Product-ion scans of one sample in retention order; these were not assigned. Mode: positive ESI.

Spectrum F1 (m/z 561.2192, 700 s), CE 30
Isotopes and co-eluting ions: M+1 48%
strong (>30%): 336.2430
medium (5-30%): 337.2469

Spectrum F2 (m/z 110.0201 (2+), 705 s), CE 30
strong (>30%): 87.0044 96.0096
medium (5-30%): 69.0705 88.0045 97.0098 98.5123 113.9638 131.9742
weak (<5%): 87.5060

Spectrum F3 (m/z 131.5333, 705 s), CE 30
strong (>30%): 86.0969 87.0044 88.0046 97.0098
medium (5-30%): 85.0482 89.0023 96.0097 98.0075 106.0150 111.0204 115.9642
weak (<5%): 84.0448 113.9638

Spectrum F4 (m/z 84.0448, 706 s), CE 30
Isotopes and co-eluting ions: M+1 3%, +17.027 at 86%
strong (>30%): 84.0449
medium (5-30%): 56.0503
weak (<5%): 55.0550

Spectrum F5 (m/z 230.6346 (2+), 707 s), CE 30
strong (>30%): 57.0707 71.0861 228.1254 259.0905
medium (5-30%): 72.0451 86.0610 86.0971 98.0605 121.9730 157.1016 165.9625 189.0916 189.1274 194.0815 212.0923 214.0548 228.1464 285.1061

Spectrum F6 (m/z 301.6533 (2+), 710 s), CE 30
strong (>30%): 57.0706 71.0861 84.0448 130.0498 184.0993 197.1899 215.0634 296.2240
medium (5-30%): 76.0398 197.1067 199.0714 199.1121 241.1952 257.0760 283.2049 297.2282 327.1882 328.1943

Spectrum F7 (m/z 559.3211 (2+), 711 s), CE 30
strong (>30%): 559.3210
medium (5-30%): 135.0804
weak (<5%): 90.0916 102.0916 173.0959 191.1067 209.1169 238.1611 282.6697 380.2305 380.7318 404.2435 430.2584 475.3177 714.3942 715.4011 759.4592 760.4610

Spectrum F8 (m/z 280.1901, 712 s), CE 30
strong (>30%): 57.0706 149.0232
medium (5-30%): 150.0265

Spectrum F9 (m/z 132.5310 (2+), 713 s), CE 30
strong (>30%): 86.0968 88.0046 97.0098 98.0075 99.5125 100.5102
medium (5-30%): 87.1001 89.0023 106.0150 107.0127 108.5177 109.5154 111.0203 112.0180 115.9642 117.9596
weak (<5%): 99.0061 135.9700

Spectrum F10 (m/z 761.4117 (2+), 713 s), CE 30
strong (>30%): 184.0732 761.4123
medium (5-30%): 135.0804 173.0958 209.1167 237.1540 573.3198 582.3233 582.8233 805.4575 1163.6317
weak (<5%): 129.1022 136.0759 185.0765 409.2379 448.2682 573.8240 1164.6478

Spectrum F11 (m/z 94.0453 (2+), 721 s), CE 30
strong (>30%): 71.0297 80.0349 82.5376
medium (5-30%): 53.0393 54.0347 59.5218 68.5270 71.5301 78.0375 80.5355 91.0546 91.5426 94.0455
weak (<5%): 67.0549 72.0283 100.0244 105.0448 118.0351

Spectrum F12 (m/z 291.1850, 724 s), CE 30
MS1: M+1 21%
strong (>30%): 291.1852
weak (<5%): 248.1296

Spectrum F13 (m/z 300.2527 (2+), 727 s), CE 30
strong (>30%): 102.0916 123.1168 135.0804 209.0725 416.3368
medium (5-30%): 57.0342 62.0607 75.0446 81.0703 95.0859 145.0492 163.1483 258.2697 282.2795 298.3097 300.2526 417.3397 538.4477

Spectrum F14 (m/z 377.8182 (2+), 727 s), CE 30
strong (>30%): 234.1773
medium (5-30%): 84.0812 102.0916 123.1169 166.1591 184.0735 234.6790 284.1855 288.2903 302.1960 303.1993 424.3039

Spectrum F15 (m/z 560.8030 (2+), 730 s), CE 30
strong (>30%): 308.6850 309.1868
medium (5-30%): 92.6732 107.0494 121.0649 135.0804 147.0803 173.0959 184.0734 309.6912 374.7136 458.7535 459.2536 576.3284 616.3600
weak (<5%): 133.0645 151.0751 375.2163

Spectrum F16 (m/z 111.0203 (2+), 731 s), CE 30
strong (>30%): 87.0044 88.0046 96.0096 97.0098
medium (5-30%): 55.0550 68.0501 69.0705 87.5056 88.5035 98.0075 98.5123 106.0151 113.9638 115.9640 131.9742 133.9745
weak (<5%): 89.0024 96.5110

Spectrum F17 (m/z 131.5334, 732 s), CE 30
strong (>30%): 86.0968 88.0046 97.0098
medium (5-30%): 85.0482 87.0044 89.0023 96.0097 98.0075 106.0150 111.0204 115.9642
weak (<5%): 100.0144 107.0127 113.9638

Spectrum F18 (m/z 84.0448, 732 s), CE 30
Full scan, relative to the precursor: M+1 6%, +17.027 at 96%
strong (>30%): 84.0449
medium (5-30%): 56.0502

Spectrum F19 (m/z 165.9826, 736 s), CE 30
strong (>30%): 120.0809
medium (5-30%): 84.9601 142.9668

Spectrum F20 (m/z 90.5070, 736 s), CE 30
strong (>30%): 72.0814
weak (<5%): 70.0658 73.0847

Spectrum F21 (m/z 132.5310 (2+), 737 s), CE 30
strong (>30%): 86.0968 88.0046 89.0023 97.0098 98.0075 99.5124 100.5101
medium (5-30%): 97.5119 106.0150 107.0126 108.5176 109.5153 111.0203 112.0180 115.9641 117.9596 135.9700 138.9799

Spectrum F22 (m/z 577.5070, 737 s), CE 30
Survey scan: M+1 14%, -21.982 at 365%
strong (>30%): 577.5087
weak (<5%): 95.0859 109.1015

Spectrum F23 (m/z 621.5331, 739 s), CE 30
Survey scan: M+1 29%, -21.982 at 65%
strong (>30%): 621.5349
weak (<5%): 69.0562 69.0605 184.0731

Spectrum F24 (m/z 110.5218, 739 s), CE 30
strong (>30%): 87.0044 96.0096 97.0098
medium (5-30%): 69.0705 88.0046 106.0149

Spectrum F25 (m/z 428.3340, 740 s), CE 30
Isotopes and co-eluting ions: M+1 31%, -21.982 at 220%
strong (>30%): 428.3343
weak (<5%): 428.2130 428.4568

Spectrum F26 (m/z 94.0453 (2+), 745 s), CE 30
strong (>30%): 71.0297 80.0349 82.5375
medium (5-30%): 53.0394 54.0346 59.5218 68.5270 71.5301 72.0285 78.0374 80.5353 83.0385 91.0546 91.5428 94.0454
weak (<5%): 53.9982 67.0548 81.0335

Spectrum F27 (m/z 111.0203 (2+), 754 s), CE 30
strong (>30%): 87.0044 88.0046 96.0097 97.0098
medium (5-30%): 55.0551 68.0500 69.0705 87.5060 88.5034 97.5082 98.0075 98.5123 99.5123 106.0148 113.9638 115.9639 131.9742 133.9744

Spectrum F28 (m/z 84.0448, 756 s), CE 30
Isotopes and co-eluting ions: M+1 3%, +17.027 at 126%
strong (>30%): 84.0448
medium (5-30%): 56.0503

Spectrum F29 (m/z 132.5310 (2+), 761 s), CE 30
strong (>30%): 86.0968 88.0046 89.0023 97.0098 98.0075 99.5124 100.5101 108.5177
medium (5-30%): 99.0061 106.0150 107.0127 109.5153 111.0204 112.0180 115.9642 117.9596 135.9698 138.9799

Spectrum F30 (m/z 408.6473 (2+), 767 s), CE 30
strong (>30%): 135.0803 209.1171
medium (5-30%): 92.6756 109.1014 133.0650 136.0842 184.0733 253.1944 254.1975 364.1164 401.1357 456.1108 458.2177
weak (<5%): 401.0801

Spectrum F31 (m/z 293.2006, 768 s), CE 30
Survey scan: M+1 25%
strong (>30%): 293.2009
weak (<5%): 221.1066

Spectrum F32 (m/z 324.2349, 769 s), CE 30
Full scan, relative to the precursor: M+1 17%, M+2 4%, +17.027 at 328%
strong (>30%): 135.0803
medium (5-30%): 136.0838

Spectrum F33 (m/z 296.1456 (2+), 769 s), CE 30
strong (>30%): 57.0706 71.0861 95.0860 183.0914 197.1076 256.2632
medium (5-30%): 69.0704 81.0703 83.0860 85.1016 99.0806 109.1017 165.5232 184.0989 256.0029 277.2166 312.0282 330.0400

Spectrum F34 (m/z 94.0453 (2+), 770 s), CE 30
strong (>30%): 71.0297 80.0349 82.5375
medium (5-30%): 53.0394 53.9982 54.0346 59.5218 67.0548 68.5270 71.5302 72.0284 78.0375 80.5356 91.0546 91.5429 94.0455 105.0450
weak (<5%): 118.0352

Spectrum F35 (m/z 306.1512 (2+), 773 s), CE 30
strong (>30%): 177.1276 289.2153
medium (5-30%): 54.2969 63.1301 67.7855 121.0647 123.1154 130.1584 179.8493 183.9578 202.0920 274.9203 297.2579

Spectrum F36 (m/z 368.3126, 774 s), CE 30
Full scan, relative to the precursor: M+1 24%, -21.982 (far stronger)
strong (>30%): 368.3131
weak (<5%): 368.2160 368.4094

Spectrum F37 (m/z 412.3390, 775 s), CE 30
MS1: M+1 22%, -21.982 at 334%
strong (>30%): 412.3393
weak (<5%): 184.0732

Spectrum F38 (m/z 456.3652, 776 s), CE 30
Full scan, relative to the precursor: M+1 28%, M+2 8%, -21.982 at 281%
strong (>30%): 456.3656
weak (<5%): 50.7052 50.7079 184.0732

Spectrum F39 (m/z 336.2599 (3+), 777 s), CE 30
strong (>30%): 81.0704 102.0916 123.1169 193.1384 202.1073 283.2631 302.1960 340.3203
medium (5-30%): 83.0861 95.0859 193.6405 281.1539 312.2524 319.2992 324.2170 341.3230 345.2380 540.4248

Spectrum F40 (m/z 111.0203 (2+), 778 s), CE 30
strong (>30%): 87.0044 88.0046 96.0097 97.0098
medium (5-30%): 55.0549 69.0705 87.5064 88.5034 89.0023 97.5091 98.0074 98.5123 99.5124 106.0151 113.9638 115.9641 131.9741 133.9749

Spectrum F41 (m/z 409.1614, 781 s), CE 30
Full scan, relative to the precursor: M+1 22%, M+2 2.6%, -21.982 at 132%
strong (>30%): 409.1619
weak (<5%): 86.0968 184.0729 289.1043

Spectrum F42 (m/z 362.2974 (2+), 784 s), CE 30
strong (>30%): 57.0706 85.0652 123.1168 184.1331 202.1071 283.2628 312.2527 312.7544 340.3205
medium (5-30%): 81.0703 140.1432 162.0757 284.2666 302.1958 324.2165 341.2430 341.3243 583.4679

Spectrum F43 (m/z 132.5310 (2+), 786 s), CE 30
strong (>30%): 86.0968 88.0046 89.0023 97.0098 98.0075 99.5125 100.5102
medium (5-30%): 97.5120 106.0150 107.0127 108.5176 109.5153 111.0203 112.0179 115.9641 117.9596 135.9700 138.9799

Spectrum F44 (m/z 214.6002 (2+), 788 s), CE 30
strong (>30%): 149.9403
medium (5-30%): 72.0813 74.0969 81.0702 95.0861 109.1016 125.9642 127.1118 131.9297 141.0005 143.9746 158.0267 167.9508 172.9563 172.9767 178.9906 190.9880 197.0931

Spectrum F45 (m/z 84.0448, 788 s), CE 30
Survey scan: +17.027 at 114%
strong (>30%): 84.0448
medium (5-30%): 56.0502

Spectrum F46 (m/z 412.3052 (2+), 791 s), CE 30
strong (>30%): 123.1169 184.0733 202.1073 283.2628 312.2527 340.3205
medium (5-30%): 81.0703 95.0860 102.0916 140.1434 145.0495 184.1335 284.2665 312.7545 324.2166 341.2437 341.3244 402.2111

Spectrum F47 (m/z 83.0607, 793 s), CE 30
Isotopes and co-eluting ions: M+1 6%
strong (>30%): 56.0502 83.0607
medium (5-30%): 59.0499

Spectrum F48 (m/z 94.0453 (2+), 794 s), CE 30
strong (>30%): 71.0296 80.0348 82.5375
medium (5-30%): 53.0394 53.9983 54.0346 59.5217 67.0548 68.5269 71.5303 72.0283 78.0374 80.5355 91.0545 91.5427 105.0450
weak (<5%): 81.0337 118.0346

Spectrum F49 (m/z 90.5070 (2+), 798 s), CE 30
strong (>30%): 72.0813
medium (5-30%): 70.0658 73.0847

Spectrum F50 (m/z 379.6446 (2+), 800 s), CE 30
strong (>30%): 314.6016 351.6196 352.1211 372.1332
medium (5-30%): 133.0647 135.0803 184.0729 202.1074 209.1172 315.1039 315.6005 330.5955 335.1150 335.6180 352.6180 367.6144 368.1162 372.6361

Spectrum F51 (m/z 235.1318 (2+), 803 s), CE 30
strong (>30%): 149.0594 193.1221
medium (5-30%): 57.0706 85.0653 92.6731 104.1073 105.0702 113.0598 135.0805 161.0957 165.0909 170.9832 177.0544 177.0900 193.0492 194.0808 194.1263 235.1317

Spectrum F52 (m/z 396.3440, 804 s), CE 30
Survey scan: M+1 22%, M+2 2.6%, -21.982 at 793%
strong (>30%): 396.3445
weak (<5%): 396.2372 396.2596 396.4525

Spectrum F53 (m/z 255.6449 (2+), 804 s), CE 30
strong (>30%): 57.0706 71.0861 190.0007
medium (5-30%): 67.0549 69.0705 81.0703 83.0859 85.1016 95.0859 109.1014 158.9823 159.9900 166.9846 175.9852 187.9848 188.0005 191.9960 208.0112

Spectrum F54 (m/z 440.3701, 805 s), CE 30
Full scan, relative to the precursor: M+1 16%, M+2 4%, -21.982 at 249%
strong (>30%): 440.3708
weak (<5%): 184.0734

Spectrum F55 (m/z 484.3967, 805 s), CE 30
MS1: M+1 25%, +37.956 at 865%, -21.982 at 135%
strong (>30%): 484.3969
weak (<5%): 53.9340 86.0967 104.1072 184.0734 313.2733

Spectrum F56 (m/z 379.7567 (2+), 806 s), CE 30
strong (>30%): 57.0706 71.0861 81.0704 83.0860 85.1016 95.0859 109.1013 241.0211 313.2731 403.2133 405.2142
medium (5-30%): 67.0549 69.0704 72.0814 97.1016 387.2026 406.2160 461.2405

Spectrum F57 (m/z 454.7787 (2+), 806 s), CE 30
strong (>30%): 104.1073 184.0732 240.0992 313.2734
medium (5-30%): 71.0861 81.0704 86.0969 95.0860 97.1016 109.1016 189.0056 203.0212 209.0826 288.6404 314.0290 314.2754 504.3423 506.3603

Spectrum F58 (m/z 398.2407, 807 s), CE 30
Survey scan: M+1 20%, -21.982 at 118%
strong (>30%): 398.2411
weak (<5%): 184.0729

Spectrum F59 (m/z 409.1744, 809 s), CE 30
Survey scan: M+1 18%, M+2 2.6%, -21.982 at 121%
strong (>30%): 409.1745
weak (<5%): 57.0705 109.1015 184.0731

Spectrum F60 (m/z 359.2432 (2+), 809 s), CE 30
strong (>30%): 199.0453 255.1075 256.1088
medium (5-30%): 57.0706 71.0860 81.0704 85.1017 95.0858 109.1015 122.0966 183.0500 200.0445 223.1174 237.0971 239.1124 240.1147 279.1814 318.9208

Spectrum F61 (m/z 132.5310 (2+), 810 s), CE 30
strong (>30%): 86.0968 88.0046 89.0023 97.0098 98.0075 99.5125 100.5102
medium (5-30%): 97.5119 106.0150 107.0127 108.5176 109.5154 111.0203 112.0180 115.9642 117.9596 135.9700 138.9799

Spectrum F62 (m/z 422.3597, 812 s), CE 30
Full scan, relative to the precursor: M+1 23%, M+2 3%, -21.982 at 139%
strong (>30%): 422.3600
weak (<5%): 184.0735 253.1945 376.2606

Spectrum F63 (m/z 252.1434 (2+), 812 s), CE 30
strong (>30%): 57.0707 71.0862 95.0858 170.9981 201.0087 210.0758
medium (5-30%): 67.0549 69.0706 81.0704 83.0861 85.1016 98.9846 109.1014 159.9822 202.0093 211.1445 219.0199 224.0246

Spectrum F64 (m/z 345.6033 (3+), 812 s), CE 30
strong (>30%): 88.0761 102.0916 123.1169 193.1380 202.1074 284.2662 302.1953 368.3523
medium (5-30%): 81.0704 89.0794 95.0859 106.0864 184.0728 284.2953 311.2940 312.2990 326.2697 369.3568

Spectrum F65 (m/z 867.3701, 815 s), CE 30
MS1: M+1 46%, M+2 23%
strong (>30%): 453.1673
medium (5-30%): 184.0732 454.1704

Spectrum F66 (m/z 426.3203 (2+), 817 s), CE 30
strong (>30%): 85.0288 123.1168 184.0731 202.1075 311.2939 326.2686 368.3526
medium (5-30%): 60.0815 71.0860 81.0704 83.0860 184.1331 312.2977 324.2165 326.7700 341.2438 347.1884 369.3549

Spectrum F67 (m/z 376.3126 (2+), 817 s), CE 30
strong (>30%): 102.0916 123.1169 302.1958 311.2941 368.3517
medium (5-30%): 62.0608 81.0703 312.2975 369.3551 376.3127 441.3321 568.4566
weak (<5%): 103.0948 124.1203 128.1070 303.1989 424.3052 569.4608

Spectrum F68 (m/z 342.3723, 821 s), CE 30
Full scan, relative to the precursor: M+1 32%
strong (>30%): 342.3727
weak (<5%): 57.0707 71.0861 85.1015 95.0859 174.1850 230.2476 283.2619 324.3623

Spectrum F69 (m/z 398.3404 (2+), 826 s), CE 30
strong (>30%): 184.0733 264.2685
medium (5-30%): 57.0707 71.0861 86.0969 95.0860 119.0858 161.1328 265.2717 289.2144 356.2461
weak (<5%): 81.0704 83.0860 109.1016 147.1167 185.0770 298.3088

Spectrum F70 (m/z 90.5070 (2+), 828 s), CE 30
strong (>30%): 72.0814
medium (5-30%): 73.0847
weak (<5%): 70.0658

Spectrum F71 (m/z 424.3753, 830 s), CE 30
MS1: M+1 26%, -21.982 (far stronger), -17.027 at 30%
strong (>30%): 424.3756
weak (<5%): 184.0732

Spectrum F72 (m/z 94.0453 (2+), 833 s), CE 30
strong (>30%): 54.0346 71.0297 80.0348 82.5376 91.0545
medium (5-30%): 53.0393 53.9983 67.0549 68.5270 71.5301 78.0377 91.5427 96.0445 105.0449
weak (<5%): 59.5218 89.0403

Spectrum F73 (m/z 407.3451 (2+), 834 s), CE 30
strong (>30%): 184.0732
medium (5-30%): 57.0707 71.0863 85.1018 86.0970 95.0859 125.0000 264.2681
weak (<5%): 360.3234

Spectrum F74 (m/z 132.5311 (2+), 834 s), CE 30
strong (>30%): 86.0968 88.0046 89.0023 97.0098 98.0075 99.5125 100.5102 108.5177
medium (5-30%): 97.5119 100.0147 106.0150 107.0127 109.5154 111.0204 112.0181 115.9642 117.9596 135.9700

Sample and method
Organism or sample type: Mus musculus
Instrument: Thermo Q Exactive Orbitrap
Sample: material: kidney; method: positive mode; treatment: unilateral ischemia-reperfusion (UIR); time: day 21 after surgery; strain: C57BL/6; chromatography: Reversed phase; ACQUITY UPLC® HSS T3 column
Dataset: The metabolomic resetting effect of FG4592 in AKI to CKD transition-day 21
